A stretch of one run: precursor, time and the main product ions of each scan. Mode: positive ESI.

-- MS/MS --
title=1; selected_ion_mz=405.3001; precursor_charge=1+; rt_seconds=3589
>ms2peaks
57.022 135
71.066 668
73.023 194
85.071 267
149.043 999
163.122 172
167.926 227
222.120 360
223.040 363
223.913 184
224.924 226
226.117 525
226.976 452
240.078 310
241.041 335
295.236 134
296.133 173
297.086 344
298.094 540
302.084 236
315.856 214
387.130 190

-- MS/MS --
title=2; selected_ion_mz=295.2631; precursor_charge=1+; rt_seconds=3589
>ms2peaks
72.971 204
91.073 226
225.002 999
226.976 173

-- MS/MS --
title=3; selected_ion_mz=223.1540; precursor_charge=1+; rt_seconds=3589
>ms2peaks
72.963 171
75.023 49
91.011 147
93.025 79
148.960 999
177.042 67
205.058 53

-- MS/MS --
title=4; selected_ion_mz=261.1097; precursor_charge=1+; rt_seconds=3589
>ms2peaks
44.942 436
56.928 627
68.931 417
83.923 361
84.968 352
105.139 512
109.103 598
114.087 375
119.105 451
123.164 373
146.973 413
148.814 411
159.940 981
173.087 608
175.105 474
186.960 549
205.049 399
213.926 353
215.976 456
219.150 999
232.881 356
243.000 648

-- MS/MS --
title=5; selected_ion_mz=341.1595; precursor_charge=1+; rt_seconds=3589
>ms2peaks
54.896 110
56.938 49
72.981 999
74.995 56
91.093 940
99.002 836
324.943 387
325.385 61
341.157 268

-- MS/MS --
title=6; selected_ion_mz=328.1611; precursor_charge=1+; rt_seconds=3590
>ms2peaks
56.937 89
73.004 80
84.927 50
91.045 130
98.931 294
153.865 57
156.917 44
221.004 738
225.093 487
227.100 52
229.807 42
233.089 55
233.970 102
238.283 46
239.026 999
249.980 44
309.918 55

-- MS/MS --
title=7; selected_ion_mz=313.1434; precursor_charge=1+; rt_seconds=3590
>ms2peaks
54.960 428
56.941 301
68.986 163
71.023 310
81.020 352
91.008 757
91.988 391
93.036 196
95.036 114
97.031 124
110.979 174
121.123 413
139.009 999
148.971 716
149.908 160
151.033 281
185.129 205
203.070 875
225.027 319
226.054 491
226.967 136
241.018 84

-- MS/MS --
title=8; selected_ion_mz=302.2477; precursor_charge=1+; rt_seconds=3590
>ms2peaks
54.957 104
57.063 40
99.074 999
102.066 49
141.069 62
213.114 145

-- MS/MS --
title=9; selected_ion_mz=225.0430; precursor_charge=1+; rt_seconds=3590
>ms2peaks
54.948 999
72.948 232
83.055 519
209.190 83

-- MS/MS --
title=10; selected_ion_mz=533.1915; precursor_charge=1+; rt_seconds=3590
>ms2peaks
72.911 192
91.127 208
148.982 707
167.084 389
210.189 151
221.031 672
222.047 487
225.016 587
226.183 376
228.070 111
239.050 999
240.029 669
281.143 158
281.945 109
296.132 224
298.907 216
300.083 352
354.915 113
355.239 102
369.992 176
446.882 140
516.297 160

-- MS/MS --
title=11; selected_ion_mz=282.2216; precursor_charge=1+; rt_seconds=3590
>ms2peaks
56.925 397
58.959 255
68.979 162
69.977 179
70.971 257
72.945 424
90.988 171
108.972 191
133.980 175
164.815 307
172.200 187
192.971 164
200.211 197
208.195 198
223.113 161
225.052 414
235.926 273
240.034 488
254.105 487
264.071 474
268.095 999
270.056 338

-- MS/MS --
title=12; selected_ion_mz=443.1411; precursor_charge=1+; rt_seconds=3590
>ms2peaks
57.005 61
71.011 111
139.056 127
185.116 233
203.056 999

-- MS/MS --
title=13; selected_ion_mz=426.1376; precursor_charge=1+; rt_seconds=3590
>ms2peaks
56.968 81
71.065 128
121.083 101
139.112 272
185.092 257
203.064 999

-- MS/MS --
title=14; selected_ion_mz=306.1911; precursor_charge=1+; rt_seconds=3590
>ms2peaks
56.899 85
58.957 58
71.079 76
83.078 56
91.011 102
98.965 229
100.047 90
109.090 81
120.031 65
121.019 999
123.061 114
149.050 87
162.879 58
164.924 55
173.113 68
174.965 41
177.096 63
212.976 314
215.172 49
289.068 87

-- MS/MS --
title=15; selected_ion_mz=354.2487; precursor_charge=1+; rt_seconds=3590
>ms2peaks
56.945 189
72.919 128
86.041 98
87.006 999
97.030 127
98.989 164
100.119 147
101.039 251
103.047 672
117.095 108
138.094 140
159.950 121
174.971 129
177.066 118
193.002 156
212.966 104
277.068 110
292.202 142
313.011 161
326.177 121
328.067 153
339.345 103

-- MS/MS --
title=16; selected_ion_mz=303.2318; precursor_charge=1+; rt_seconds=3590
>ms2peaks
67.094 101
70.975 163
81.108 96
99.061 932
120.972 85
135.117 114
141.948 151
159.168 74
163.044 167
188.985 97
194.986 93
214.173 205
214.978 169
223.123 97
225.116 77
227.195 196
229.174 80
244.738 81
257.128 193
267.193 116
284.999 382
303.233 999

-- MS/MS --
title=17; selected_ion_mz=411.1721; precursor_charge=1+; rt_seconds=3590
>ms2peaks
69.927 184
95.089 119
101.042 97
129.022 113
132.924 108
146.989 97
228.921 277
231.093 230
234.256 121
245.805 97
262.092 136
263.852 143
271.941 128
291.094 133
296.880 97
316.330 122
317.076 109
327.020 999
333.152 121
350.929 159
369.126 799
393.031 221

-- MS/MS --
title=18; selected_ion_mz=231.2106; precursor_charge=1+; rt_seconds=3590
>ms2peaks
56.916 260
81.059 372
94.954 259
99.962 348
101.019 427
105.041 306
107.106 678
121.045 421
122.984 305
133.130 316
143.065 351
146.966 322
157.062 481
158.948 317
171.010 385
175.025 490
185.113 455
187.014 340
189.072 256
201.123 273
203.143 999
213.056 597

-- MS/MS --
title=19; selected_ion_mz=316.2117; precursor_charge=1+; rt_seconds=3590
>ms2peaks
54.988 801
56.977 999
90.971 586
91.902 329
95.006 347
101.983 552
125.035 370
140.042 451
149.979 480
155.060 297
175.947 485
185.896 358
202.866 308
203.188 423
204.010 389
216.032 882
225.235 403
225.994 342
227.148 877
239.196 340
260.094 392
298.200 267

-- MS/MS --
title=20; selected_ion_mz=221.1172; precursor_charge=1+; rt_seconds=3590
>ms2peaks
72.950 744
73.877 351
86.925 125
91.042 777
92.010 419
95.093 40
96.134 56
137.937 58
140.166 50
165.916 61
204.059 999

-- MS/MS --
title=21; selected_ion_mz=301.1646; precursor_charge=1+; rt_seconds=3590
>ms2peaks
56.954 210
83.107 413
99.067 304
113.055 186
121.095 307
125.899 202
133.040 226
145.035 233
147.027 242
159.137 251
173.123 464
185.089 181
213.208 239
214.065 172
215.055 330
216.066 404
227.074 229
229.102 204
242.031 999
255.142 568
282.984 553
284.822 204

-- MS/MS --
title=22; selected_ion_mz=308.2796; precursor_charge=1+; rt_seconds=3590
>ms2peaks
58.904 999
117.101 60
122.947 58
291.069 47

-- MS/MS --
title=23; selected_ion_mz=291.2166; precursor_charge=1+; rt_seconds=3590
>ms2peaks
56.913 120
58.977 107
69.058 40
81.045 54
94.987 52
97.083 57
101.014 999
106.959 45
109.011 51
111.123 64
123.105 88
127.052 44
138.979 42
145.065 40
148.966 164
164.976 43
214.901 44
222.053 102
249.109 51
257.212 45
275.104 76

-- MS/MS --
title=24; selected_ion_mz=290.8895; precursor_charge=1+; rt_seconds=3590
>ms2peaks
56.929 999
58.927 259
95.088 280
99.121 139
104.954 279
107.143 158
109.034 145
115.063 237
120.977 483
123.129 290
135.004 143
149.103 149
174.008 213
196.860 288
214.850 234
218.980 615
222.089 131
231.034 231
235.214 210
249.916 141
255.060 175
272.835 312

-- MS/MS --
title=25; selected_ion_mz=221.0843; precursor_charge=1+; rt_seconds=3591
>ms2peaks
73.045 203
74.939 79
91.014 162
92.998 92
148.986 999
177.119 92
205.137 77
208.944 67

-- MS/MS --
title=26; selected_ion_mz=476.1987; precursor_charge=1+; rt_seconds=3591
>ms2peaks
148.942 657
150.047 362
167.059 301
169.047 300
221.083 477
222.119 661
225.184 435
226.146 526
227.133 659
227.959 595
239.102 499
239.975 931
240.975 729
296.149 330
297.141 711
298.118 848
299.957 695
300.945 297
302.037 701
356.102 303
370.966 518
372.179 999

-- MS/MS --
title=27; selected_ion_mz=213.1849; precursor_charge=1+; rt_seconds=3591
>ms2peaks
57.022 352
67.045 138
69.021 412
72.931 140
79.007 124
80.940 125
82.933 120
93.078 119
95.105 132
96.968 241
98.986 431
109.027 161
111.045 208
121.001 107
124.982 82
134.949 96
136.979 84
140.960 197
152.947 114
157.006 158
171.034 77
213.181 999

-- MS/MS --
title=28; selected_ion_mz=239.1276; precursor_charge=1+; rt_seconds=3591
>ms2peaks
44.908 424
56.971 186
58.938 189
66.928 68
68.910 83
71.098 70
72.970 625
89.032 379
90.961 716
95.058 103
97.084 89
105.101 482
119.017 84
123.073 174
133.051 100
148.953 88
161.026 94
163.010 117
183.221 100
196.965 82
211.033 97
221.015 999

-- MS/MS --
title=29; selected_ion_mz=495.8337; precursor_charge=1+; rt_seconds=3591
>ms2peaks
68.956 129
91.042 78
184.222 108
251.813 90
320.881 87
334.004 99
335.147 88
364.757 239
366.118 85
377.334 105
384.914 158
412.186 135
413.774 177
428.393 109
428.801 173
461.014 439
468.964 279
469.342 81
478.658 564
479.079 999
479.558 79
480.137 86

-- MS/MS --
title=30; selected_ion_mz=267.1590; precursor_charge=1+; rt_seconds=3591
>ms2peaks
54.981 311
56.983 983
81.038 443
82.993 510
85.013 756
97.058 347
98.955 999
121.119 489
127.140 385
137.139 488
139.097 276
152.968 269
162.981 370
165.196 284
179.080 289
193.000 285
212.847 512
224.918 253
226.016 283
231.164 310
244.051 541
249.050 795

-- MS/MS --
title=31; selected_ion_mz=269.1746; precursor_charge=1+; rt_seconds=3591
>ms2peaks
54.932 254
81.053 49
99.013 999

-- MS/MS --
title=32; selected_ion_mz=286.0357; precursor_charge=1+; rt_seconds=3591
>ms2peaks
56.969 551
85.089 144
99.990 228
123.022 223
142.041 228
145.027 778
160.964 629
163.084 999
171.044 163
173.023 144
187.881 141
208.159 136
208.942 161
216.978 483
218.774 521
219.126 208
233.010 222
244.965 569
258.004 152
263.053 267
269.885 272
271.979 331

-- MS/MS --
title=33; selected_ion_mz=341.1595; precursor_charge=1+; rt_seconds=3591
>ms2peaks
56.982 95
58.020 64
69.033 90
72.981 496
75.004 171
91.027 375
92.966 63
99.051 117
100.028 78
101.062 152
104.954 519
106.975 126
114.986 87
163.075 683
169.072 124
201.993 419
203.151 162
219.823 77
220.173 999
267.104 61
325.136 130
327.085 201

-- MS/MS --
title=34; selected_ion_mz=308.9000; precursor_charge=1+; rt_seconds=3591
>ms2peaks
56.911 132
59.013 999
100.953 65
207.017 50
217.253 65
290.806 64

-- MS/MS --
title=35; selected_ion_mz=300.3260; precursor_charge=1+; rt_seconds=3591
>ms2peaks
56.976 952
67.071 171
68.995 206
70.996 245
73.054 165
86.079 444
90.965 243
95.098 345
97.048 189
102.130 268
111.108 153
121.151 216
125.040 221
156.003 222
157.029 163
177.110 590
195.143 165
227.130 220
257.149 208
282.018 999
282.335 447
283.346 419

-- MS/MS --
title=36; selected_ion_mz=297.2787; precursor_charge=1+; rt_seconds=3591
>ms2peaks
56.950 368
68.994 185
70.981 113
72.925 307
74.976 68
81.068 197
83.081 112
85.067 55
91.036 263
93.043 120
97.058 82
109.138 41
111.099 81
139.029 41
191.155 40
225.056 275
226.029 175
226.961 999
228.998 129
279.027 51
280.840 85
282.958 202

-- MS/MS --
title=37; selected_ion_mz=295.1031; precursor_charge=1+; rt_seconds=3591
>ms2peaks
54.904 142
73.055 160
74.055 137
81.015 359
86.950 150
88.096 195
91.063 154
91.983 203
97.071 130
146.100 130
201.198 152
225.021 192
226.142 547
226.925 511
227.286 367
227.923 999
252.072 138
253.136 140
256.080 139
270.056 156
283.751 184
284.135 315

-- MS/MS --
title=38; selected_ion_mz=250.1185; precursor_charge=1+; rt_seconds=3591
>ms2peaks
54.914 251
56.963 665
58.070 171
79.071 189
81.028 425
83.943 334
86.872 197
87.907 457
101.062 999
119.148 174
123.104 226
138.012 244
141.983 154
145.953 205
162.036 738
170.840 183
191.127 239
204.074 739
205.949 194
222.094 422
227.244 191
232.078 853

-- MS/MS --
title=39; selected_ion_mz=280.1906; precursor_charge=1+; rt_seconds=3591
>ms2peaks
56.962 113
101.058 69
113.102 53
148.971 893
149.957 999
207.151 157
221.003 41

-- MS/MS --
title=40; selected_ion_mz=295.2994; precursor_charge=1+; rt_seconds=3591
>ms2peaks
72.915 209
91.013 209
224.955 999
226.955 155

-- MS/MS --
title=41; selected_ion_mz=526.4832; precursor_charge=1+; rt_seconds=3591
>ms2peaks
64.883 76
83.095 159
100.128 999
124.843 58
134.937 92
148.995 86
151.167 87
297.946 72
311.127 84
325.971 74
334.699 64
336.943 107
347.021 102
354.055 86
421.326 127
427.368 62
438.816 115
441.886 78
453.365 112
473.430 96
506.834 80
508.793 137

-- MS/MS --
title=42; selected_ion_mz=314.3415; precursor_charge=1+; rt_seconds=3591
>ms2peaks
57.074 49
79.011 40
81.039 411
91.045 999
91.968 546
98.994 95
148.875 382
149.950 255
153.041 43
225.123 872

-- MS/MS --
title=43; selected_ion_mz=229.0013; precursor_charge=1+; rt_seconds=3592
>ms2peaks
69.002 593
90.874 137
100.059 840
101.051 999
108.040 384
108.950 265
115.073 232
121.118 201
130.074 216
135.023 136
145.015 139
147.982 331
151.090 143
153.078 144
156.094 185
160.115 154
184.214 351
188.012 151
202.108 524
211.940 260
212.240 309
219.939 141

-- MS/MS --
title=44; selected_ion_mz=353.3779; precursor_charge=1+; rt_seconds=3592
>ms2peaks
54.928 336
56.956 797
58.956 304
69.054 702
70.965 878
85.048 182
95.047 302
99.065 999
100.010 771
131.062 151
134.982 131
197.236 125
200.969 303
205.186 237
225.119 133
228.121 143
230.207 301
251.030 164
275.149 143
283.228 176
307.257 226
335.077 470

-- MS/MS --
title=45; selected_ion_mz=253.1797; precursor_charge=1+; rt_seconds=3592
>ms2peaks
56.974 317
65.075 264
87.064 435
88.952 363
95.068 634
107.053 373
137.925 599
139.161 223
140.880 473
142.066 771
152.103 300
167.119 222
179.788 228
195.146 618
197.127 401
198.071 938
201.202 538
210.100 274
212.261 453
230.028 409
230.794 269
236.061 999

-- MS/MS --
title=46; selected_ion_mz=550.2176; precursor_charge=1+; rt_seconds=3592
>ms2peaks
149.936 154
168.001 180
221.075 826
222.111 380
223.143 482
224.901 315
226.113 214
227.000 501
228.055 234
239.143 534
240.056 999
241.096 775
242.067 406
297.025 272
300.018 263
300.966 302
302.059 154
356.163 168
357.025 171
370.073 174
371.218 189
372.047 512

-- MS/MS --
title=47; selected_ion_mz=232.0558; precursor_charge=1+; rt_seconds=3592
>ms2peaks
54.891 288
70.908 157
94.970 256
98.985 383
100.032 112
101.083 123
104.983 368
109.019 131
113.148 137
116.136 177
122.920 230
133.012 175
135.872 186
137.157 119
143.938 121
160.967 162
167.999 145
195.949 151
204.076 999
205.833 147
221.824 182
229.867 143

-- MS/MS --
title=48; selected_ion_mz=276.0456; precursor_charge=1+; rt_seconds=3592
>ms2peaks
56.988 364
58.008 139
83.866 165
98.962 727
107.027 155
109.033 108
122.921 172
135.071 225
160.915 157
167.007 305
171.021 188
183.148 143
196.983 101
199.098 146
201.916 125
204.046 999
212.047 155
217.113 255
221.993 778
223.192 107
229.898 136
257.828 126

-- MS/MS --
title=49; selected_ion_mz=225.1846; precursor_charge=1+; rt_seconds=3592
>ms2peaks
54.901 999
56.949 55
68.966 63
79.109 150
81.085 350
95.009 51
105.034 469
147.070 62
197.055 46

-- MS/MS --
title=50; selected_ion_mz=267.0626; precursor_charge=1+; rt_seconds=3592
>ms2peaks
56.976 999
68.935 365
70.995 318
81.032 294
84.959 620
95.092 648
96.986 466
98.983 880
109.052 568
123.073 685
136.957 277
147.081 387
161.046 272
189.138 454
191.153 277
207.130 458
211.255 289
213.025 354
221.045 312
231.165 295
244.012 284
248.998 958

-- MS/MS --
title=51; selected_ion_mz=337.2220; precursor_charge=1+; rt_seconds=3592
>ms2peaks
56.961 343
59.004 554
82.928 179
87.024 999
94.951 188
101.062 224
105.010 154
110.903 215
118.895 215
123.039 217
157.025 194
168.863 206
176.963 336
195.124 252
233.196 168
241.080 221
243.215 262
263.168 160
277.137 195
291.193 197
309.014 222
323.390 193

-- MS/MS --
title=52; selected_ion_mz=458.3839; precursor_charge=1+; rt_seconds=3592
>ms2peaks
61.028 85
94.974 134
108.990 166
127.132 764
152.887 129
181.109 636
185.077 83
199.165 158
201.253 210
203.089 999
217.118 202
228.864 86
237.155 101
290.076 87
295.895 149
306.106 105
357.284 115
387.301 240
387.817 89
403.710 167
420.953 108
453.468 148

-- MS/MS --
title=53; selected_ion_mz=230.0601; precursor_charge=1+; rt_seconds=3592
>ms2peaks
55.032 245
56.912 334
70.972 222
82.978 222
88.034 458
89.032 162
100.044 999
101.018 819
109.136 317
115.016 277
146.912 168
148.063 740
156.167 324
169.034 219
183.915 506
186.091 177
188.123 216
195.133 181
201.860 421
202.194 408
203.992 228
212.011 384

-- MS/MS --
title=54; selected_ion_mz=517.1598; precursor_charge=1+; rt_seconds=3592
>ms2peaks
72.938 137
89.934 83
90.918 184
149.020 176
177.103 84
198.026 75
205.834 79
221.096 856
225.019 913
232.028 115
239.053 999
284.859 93
294.971 117
302.861 76
344.918 79
354.926 78
356.964 84
358.915 87
425.265 135
429.210 74
452.954 71
499.241 165

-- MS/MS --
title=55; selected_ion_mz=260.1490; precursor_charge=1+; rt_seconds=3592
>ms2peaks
54.942 446
57.053 79
81.098 64
96.943 110
98.862 47
113.016 999
126.150 67
129.985 68
147.939 67
156.848 48
159.081 67
160.003 87
165.000 109
172.075 47
183.141 65
188.121 56
203.084 56
213.871 70
216.217 71
218.213 60
225.136 101
242.117 76

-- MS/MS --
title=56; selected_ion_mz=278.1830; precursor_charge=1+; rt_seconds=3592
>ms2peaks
57.004 137
59.976 500
88.911 107
91.086 104
108.953 113
121.064 136
139.959 117
142.857 102
157.085 134
160.009 131
165.001 176
171.222 185
179.972 182
201.931 200
207.096 212
213.992 147
218.983 131
235.247 108
236.104 604
250.200 121
260.095 263
278.184 999

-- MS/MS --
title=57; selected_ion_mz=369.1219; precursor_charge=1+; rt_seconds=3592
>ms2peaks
71.021 320
72.961 811
74.015 243
91.050 728
91.969 207
101.115 392
102.081 192
111.081 815
111.992 355
129.105 999
130.056 303
147.023 592
148.010 181
148.972 214
166.978 212
269.887 159
284.161 155
284.998 430
285.815 708
286.126 753
300.109 232
356.058 656

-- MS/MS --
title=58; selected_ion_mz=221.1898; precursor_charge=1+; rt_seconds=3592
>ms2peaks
72.964 912
74.958 48
91.003 999
95.005 116
105.005 49
137.121 50
161.075 66
179.143 51

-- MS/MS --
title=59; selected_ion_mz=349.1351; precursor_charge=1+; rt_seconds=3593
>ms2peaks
84.948 68
119.119 54
129.165 42
147.057 999
148.922 92
177.179 40
213.196 41
229.034 330
255.104 49
331.144 64

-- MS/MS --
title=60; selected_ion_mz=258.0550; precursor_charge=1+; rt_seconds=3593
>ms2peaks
55.059 191
57.021 743
57.896 999
70.984 191
81.004 498
105.046 204
108.127 480
109.034 184
109.947 240
123.036 657
123.973 190
124.929 201
137.035 384
152.925 248
176.006 265
211.963 568
213.158 352
216.033 285
222.890 328
230.063 686
240.169 283
241.103 187

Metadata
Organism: Homo sapiens
MS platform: Orbitrap Eclipse
Material: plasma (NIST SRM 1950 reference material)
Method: MS/MS in quadrupole linear ion trap
Project: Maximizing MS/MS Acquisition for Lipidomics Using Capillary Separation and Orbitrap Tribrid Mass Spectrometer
